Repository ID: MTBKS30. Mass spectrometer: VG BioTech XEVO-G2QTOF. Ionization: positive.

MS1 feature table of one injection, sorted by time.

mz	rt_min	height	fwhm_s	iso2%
434.360	4.49	4.5e2	1	-
743.466	4.49	5.1e2	1	-
435.125	4.49	4.9e2	1	-
128.954	4.49	3.9e2	1	-
596.432	4.50	5.9e2	1	-
743.482	4.50	9.0e2	1	-
271.060	4.50	7.8e2	2	-
434.128	4.50	4.9e2	2	-
182.984	4.50	4.1e2	1	-
128.950	4.50	3.3e2	1	-
169.975	4.50	4.5e2	1	-
632.212	4.50	3.9e2	1	-
434.364	4.50	7.7e2	2	-
836.283	4.50	3.4e2	2	-
618.249	4.51	3.8e2	2	-
618.230	4.51	4.8e2	1	-
638.256	4.51	3.4e2	3	-
743.473	4.51	7.8e2	2	-
449.107	4.52	8.1e2	4	-
632.201	4.52	7.0e2	2	-
173.131	4.52	3.4e2	3	-
637.247	4.52	8.5e2	3	-
835.263	4.52	5.1e2	1	-
410.166	4.52	3.6e2	3	-
435.131	4.53	3.3e2	1	-
608.290	4.53	7.8e2	3	-
488.219	4.53	3.6e2	1	-
634.235	4.53	5.6e2	2	-
149.129	4.53	3.3e2	1	-
434.369	4.53	6.3e2	1	-
416.249	4.53	3.4e2	1	-
631.191	4.53	6.1e2	1	-
371.206	4.53	5.3e2	2	-
416.262	4.54	6.0e2	3	-
449.113	4.54	6.1e2	1	-
134.104	4.54	3.6e2	1	-
594.380	4.54	5.2e2	1	-
211.170	4.54	5.0e2	3	-
211.167	4.54	5.5e2	2	-
488.217	4.54	5.5e2	2	-
759.448	4.54	5.5e2	1	-
594.372	4.54	4.1e2	1	-
488.227	4.54	5.4e2	1	-
433.332	4.54	5.1e2	2	-
192.145	4.54	4.4e2	1	-
487.207	4.56	6.6e2	2	-
486.705	4.56	6.4e2	3	-
923.487	4.56	3.2e2	2	-
922.481	4.56	5.8e2	1	-
487.216	4.57	4.3e2	2	-
137.093	4.57	3.7e2	1	-
145.050	4.57	3.7e2	3	-
593.382	4.57	4.9e2	0	-
464.129	4.57	4.7e2	1	-
649.225	4.57	3.9e2	1	-
636.260	4.57	3.7e2	3	-
636.238	4.57	4.4e2	1	-
836.261	4.58	3.7e2	1	-
464.124	4.58	7.8e2	3	-
169.974	4.58	3.3e2	1	-
186.955	4.58	5.8e2	2	-
593.368	4.58	5.8e2	3	-
836.287	4.58	5.2e2	1	-
678.244	4.59	7.0e2	1	-
535.108	4.59	6.8e2	2	-
678.226	4.59	4.7e2	2	-
159.065	4.59	7.1e2	3	-
464.130	4.61	4.8e2	1	-
449.110	4.61	4.3e2	2	-
186.957	4.61	4.3e2	2	-
596.403	4.61	5.6e2	1	-
921.510	4.62	4.0e2	1	-
920.521	4.62	5.3e2	1	-
636.251	4.62	4.0e2	1	-
648.226	4.62	3.6e2	1	-
154.991	4.62	3.5e2	4	-
565.214	4.62	4.0e2	2	-
186.959	4.63	5.3e2	1	-
128.950	4.63	4.0e2	3	-
184.986	4.64	3.7e2	0	-
593.364	4.64	3.2e2	2	-
625.158	4.65	3.3e2	2	-
110.020	4.65	7.8e2	4	-
651.233	4.65	4.4e2	2	-
631.202	4.65	8.4e2	1	-
119.085	4.65	3.6e2	2	-
634.208	4.66	4.7e2	1	-
509.181	4.66	4.9e2	1	-
631.224	4.66	4.0e2	2	-
169.978	4.66	5.5e2	4	-
186.956	4.67	5.3e2	1	-
277.634	4.67	4.5e2	3	-
433.232	4.67	4.5e2	1	-
920.500	4.67	7.1e2	3	-
596.402	4.67	3.2e2	1	-
634.216	4.67	5.8e2	3	-
432.345	4.67	5.1e2	3	-
128.952	4.67	4.7e2	3	-
634.237	4.67	3.8e2	1	-
594.399	4.67	3.5e2	1	-
509.188	4.68	3.6e2	1	-
834.285	4.68	3.3e2	1	-
191.143	4.68	3.9e2	2	-
573.274	4.68	3.9e2	4	-
919.498	4.68	8.9e2	5	-
182.986	4.68	3.3e2	4	-
590.276	4.68	3.4e2	2	-
662.253	4.71	3.7e2	3	-
171.994	4.71	3.8e2	3	-
765.285	4.71	4.0e2	1	-
169.978	4.71	5.5e2	4	-
819.302	4.72	4.1e2	1	43
836.286	4.72	8.5e2	2	-
836.313	4.72	3.9e2	3	-
186.954	4.72	4.8e2	1	-
765.304	4.72	3.4e2	1	-
816.254	4.72	3.7e2	1	-
509.184	4.72	3.4e2	3	-
620.257	4.72	3.3e2	1	-
820.281	4.73	5.3e2	1	-
837.279	4.73	3.3e2	2	-
632.204	4.73	3.7e2	1	-
816.276	4.74	4.3e2	2	-
565.212	4.74	6.7e2	3	-
595.383	4.74	6.2e2	1	-
835.301	4.74	3.8e2	1	-
593.177	4.75	3.3e2	4	-
631.205	4.75	6.8e2	3	-
633.218	4.75	4.7e2	2	-
171.992	4.75	3.5e2	2	-
919.486	4.75	6.0e2	1	-
593.171	4.76	3.4e2	1	-
611.179	4.76	8.0e2	3	-
163.038	4.77	3.2e2	1	-
611.189	4.77	5.4e2	1	-
186.955	4.77	5.3e2	1	-
112.017	4.77	5.0e2	1	-
125.096	4.78	3.5e2	1	-
777.250	4.78	6.7e2	0	-
513.210	4.78	4.2e2	2	-
919.479	4.78	3.8e2	1	-
650.226	4.79	6.4e2	1	-
834.263	4.79	5.7e2	1	-
778.253	4.79	3.2e2	1	-
182.985	4.79	4.2e2	3	-
158.003	4.79	3.5e2	3	-
919.504	4.79	3.5e2	1	-
836.286	4.79	3.2e2	1	-
661.257	4.79	3.6e2	1	-
169.978	4.80	4.6e2	3	-
588.264	4.80	4.9e2	3	-
762.254	4.80	4.4e2	1	-
285.629	4.80	4.2e2	2	-
779.268	4.80	5.0e2	3	-
211.124	4.80	4.2e2	2	-
777.233	4.80	4.2e2	1	-
509.180	4.81	4.4e2	3	-
663.246	4.81	4.5e2	1	-
169.975	4.81	4.4e2	3	-
572.258	4.81	3.2e2	1	-
650.225	4.82	5.6e2	1	-
762.267	4.82	5.4e2	2	-
527.193	4.83	6.4e2	2	-
690.211	4.83	5.4e2	1	-
919.483	4.83	3.5e2	1	-
207.157	4.83	4.5e2	1	-
163.040	4.83	3.8e2	1	-
128.953	4.83	3.6e2	1	-
509.186	4.84	3.8e2	1	-
662.258	4.84	3.5e2	1	-
565.214	4.85	3.9e2	2	-
207.160	4.85	5.3e2	2	-
836.283	4.86	3.8e2	1	-
816.267	4.86	3.5e2	0	-
649.203	4.87	8.6e2	1	-
112.017	4.87	5.0e2	2	-
186.959	4.87	4.8e2	1	-
649.231	4.87	3.7e2	1	-
630.196	4.87	3.8e2	0	-
819.276	4.87	6.7e2	2	-
186.955	4.87	4.7e2	1	-
592.295	4.87	7.8e2	2	-
553.253	4.87	3.7e2	1	-
577.361	4.87	3.2e2	1	-
835.274	4.88	5.0e2	1	-
778.262	4.88	6.3e2	1	-
739.422	4.88	3.2e2	1	-
511.194	4.89	3.9e2	0	-
579.389	4.89	8.6e2	2	-
778.250	4.89	6.9e2	1	-
757.467	4.89	8.0e2	1	-
171.992	4.89	3.9e2	3	-
1181.588	4.89	3.6e2	2	-
610.165	4.89	3.4e2	0	-
741.466	4.89	3.4e2	1	-
186.957	4.89	5.0e2	1	-
553.245	4.89	5.4e2	2	-
818.293	4.89	3.3e2	1	-
433.351	4.90	8.1e2	3	-
778.264	4.90	5.1e2	1	-
739.436	4.90	3.8e2	2	-
777.249	4.90	8.3e2	1	-
741.452	4.90	7.8e2	1	-
650.211	4.90	4.0e2	1	-
1065.544	4.90	3.5e2	1	-
757.442	4.90	5.0e2	1	-
577.373	4.90	3.8e2	2	-
579.393	4.91	9.1e2	1	-
112.018	4.91	4.4e2	3	-
740.435	4.91	3.4e2	1	-
650.195	4.92	7.0e2	1	-
739.427	4.92	6.2e2	2	-
186.956	4.92	3.9e2	1	-
650.184	4.92	4.9e2	3	-
650.211	4.92	3.3e2	1	-
439.193	4.92	4.0e2	3	-
483.205	4.92	3.8e2	4	-
648.220	4.93	5.0e2	1	-
512.201	4.93	6.6e2	3	-
191.143	4.93	4.7e2	2	-
620.245	4.94	5.3e2	1	-
1197.574	4.95	5.1e2	1	-
650.196	4.95	4.8e2	2	-
756.443	4.95	3.2e2	1	-
186.953	4.95	5.2e2	1	-
158.002	4.95	3.7e2	1	-
1197.595	4.96	7.6e2	2	-
834.280	4.96	6.1e2	1	-
1197.576	4.97	6.6e2	1	-
622.254	4.97	4.4e2	2	-
529.203	4.97	5.3e2	1	-
112.018	4.98	4.7e2	1	-
834.270	4.98	4.3e2	2	-
154.990	4.98	4.6e2	1	-
1036.514	4.98	3.3e2	1	-
622.269	4.98	3.4e2	1	-
511.191	4.98	4.2e2	1	-
529.208	4.99	4.3e2	1	-
743.458	4.99	4.4e2	1	-
609.160	5.00	3.5e2	1	-
742.425	5.00	3.8e2	1	-
182.985	5.00	3.4e2	6	-
577.365	5.00	5.0e2	0	-
186.956	5.00	5.9e2	4	-
169.977	5.00	4.9e2	6	-
130.966	5.00	6.0e2	7	-
577.382	5.01	6.1e2	1	-
902.498	5.01	4.6e2	1	-
112.017	5.01	4.7e2	3	-
509.174	5.02	3.3e2	2	-
739.429	5.02	5.0e2	3	-
169.974	5.03	4.8e2	1	-
609.175	5.03	4.4e2	1	-
171.993	5.03	3.6e2	3	-
128.951	5.03	4.0e2	3	-
739.415	5.03	4.7e2	2	-
903.514	5.03	4.5e2	1	-
627.176	5.03	7.6e2	4	-
1035.522	5.03	3.4e2	1	-
171.146	5.03	5.8e2	1	-
112.019	5.04	3.9e2	1	-
527.183	5.05	4.0e2	1	-
905.488	5.05	6.3e2	1	-
112.017	5.05	4.0e2	1	-
609.171	5.05	3.3e2	1	-
604.257	5.06	5.6e2	1	-
604.264	5.07	5.0e2	2	-
901.489	5.07	3.2e2	1	-
545.208	5.07	4.6e2	1	-
905.492	5.07	9.0e2	0	-
742.439	5.07	6.7e2	1	-
750.295	5.07	3.2e2	2	-
901.469	5.07	4.4e2	1	-
415.322	5.08	8.7e2	3	21
580.399	5.08	8.7e2	0	-
551.229	5.08	4.3e2	2	-
609.160	5.08	8.2e2	2	-
594.299	5.08	6.7e2	3	-
551.239	5.08	4.5e2	1	-
546.207	5.09	3.3e2	3	-
547.201	5.09	7.2e2	1	-
1216.462	5.09	3.6e2	1	-
511.203	5.09	3.4e2	1	-
510.193	5.09	7.4e2	1	-
594.290	5.09	5.5e2	1	-
498.216	5.10	5.0e2	1	-
191.143	5.10	3.6e2	2	-
577.168	5.10	5.6e2	1	-
491.165	5.10	5.4e2	1	-
547.207	5.10	5.2e2	1	-
904.507	5.10	8.0e2	1	-
749.290	5.11	8.2e2	1	-
529.190	5.11	5.0e2	1	-
725.374	5.11	4.0e2	1	-
112.018	5.11	4.0e2	3	-
610.156	5.11	3.8e2	1	-
634.230	5.11	3.7e2	1	-
515.227	5.12	7.6e2	3	-
577.179	5.12	6.2e2	2	-
589.139	5.12	5.6e2	1	-
596.193	5.12	6.6e2	3	-
637.178	5.12	5.8e2	1	-
479.210	5.12	3.8e2	2	-
361.088	5.12	3.5e2	1	-
130.967	5.13	3.8e2	1	-
763.133	5.13	3.6e2	3	-
663.109	5.13	3.2e2	1	-
562.413	5.13	6.6e2	1	-
586.232	5.13	6.7e2	1	-
549.214	5.13	4.2e2	1	-
904.489	5.13	3.5e2	1	-
637.171	5.14	5.9e2	2	-
254.156	5.14	4.1e2	2	-
568.248	5.14	3.5e2	1	-
1133.351	5.14	3.2e2	2	-
1019.367	5.14	3.8e2	1	-
591.132	5.14	3.6e2	1	-
528.193	5.14	6.2e2	1	-
1133.325	5.14	4.7e2	1	19
1121.359	5.14	4.5e2	2	-
1121.376	5.15	4.7e2	3	-
362.104	5.15	3.7e2	1	-
591.155	5.15	3.3e2	1	-
539.208	5.15	6.5e2	3	-
587.256	5.15	3.5e2	1	-
663.108	5.15	5.9e2	1	-
569.229	5.15	8.3e2	2	-
591.146	5.15	4.7e2	2	-
650.165	5.16	6.1e2	3	-
1093.430	5.16	4.0e2	1	-
483.200	5.16	3.9e2	1	-
1094.405	5.16	5.9e2	2	-
169.087	5.16	3.5e2	1	-
610.149	5.16	3.2e2	2	-
569.240	5.16	5.8e2	2	-
643.187	5.16	4.5e2	1	-
439.138	5.16	4.1e2	2	-
158.967	5.16	3.4e2	1	-
763.128	5.16	3.7e2	2	-
1019.353	5.16	9.3e2	1	-
515.224	5.16	3.6e2	1	-
595.171	5.17	3.5e2	1	-
623.145	5.17	6.8e2	2	-
1115.356	5.17	4.8e2	2	-
551.211	5.17	4.7e2	2	-
549.216	5.17	5.8e2	2	-
1133.335	5.17	4.5e2	1	-
761.119	5.17	3.5e2	2	-
610.161	5.17	3.3e2	2	-
550.215	5.17	6.1e2	2	-
550.208	5.17	7.9e2	3	-
1116.295	5.18	4.4e2	1	-
439.146	5.18	3.4e2	1	-
512.199	5.18	4.1e2	2	-
663.116	5.18	8.7e2	3	-
591.141	5.18	6.0e2	1	-
1094.418	5.18	3.6e2	1	-
1019.369	5.18	7.7e2	2	-
527.184	5.18	4.5e2	1	-
650.185	5.19	5.7e2	2	-
609.160	5.19	9.2e2	3	-
586.224	5.19	6.8e2	0	-
493.182	5.19	4.6e2	3	-
646.245	5.19	4.3e2	3	-
550.223	5.19	3.2e2	1	-
1116.336	5.20	6.0e2	2	-
663.100	5.20	4.4e2	2	-
439.290	5.20	3.7e2	1	-
632.237	5.20	3.4e2	2	-
887.484	5.20	4.5e2	2	-
763.143	5.20	4.5e2	2	-
741.435	5.20	3.5e2	4	-
439.282	5.22	4.8e2	2	-
451.214	5.23	5.5e2	4	-
649.187	5.23	5.3e2	1	-
613.185	5.23	5.2e2	1	-
549.183	5.23	5.1e2	2	-
724.374	5.23	3.7e2	1	-
762.275	5.24	4.6e2	1	-
128.951	5.24	3.2e2	4	-
451.198	5.24	3.6e2	1	-
1115.321	5.24	3.4e2	2	-
576.304	5.24	8.6e2	1	-
205.138	5.24	3.4e2	1	-
511.204	5.24	8.7e2	1	-
612.184	5.24	6.9e2	4	-
451.207	5.25	4.4e2	2	-
495.207	5.25	5.7e2	3	-
663.113	5.25	5.2e2	2	-
196.132	5.25	3.9e2	1	-
555.192	5.25	3.7e2	1	-
512.197	5.25	4.9e2	2	-
555.188	5.25	3.2e2	1	-
763.267	5.25	5.6e2	1	-
1115.328	5.25	4.1e2	3	-
613.196	5.25	3.2e2	1	-
593.166	5.26	7.1e2	1	-
1019.356	5.26	4.9e2	1	-
525.174	5.26	4.6e2	1	-
648.170	5.26	4.3e2	1	-
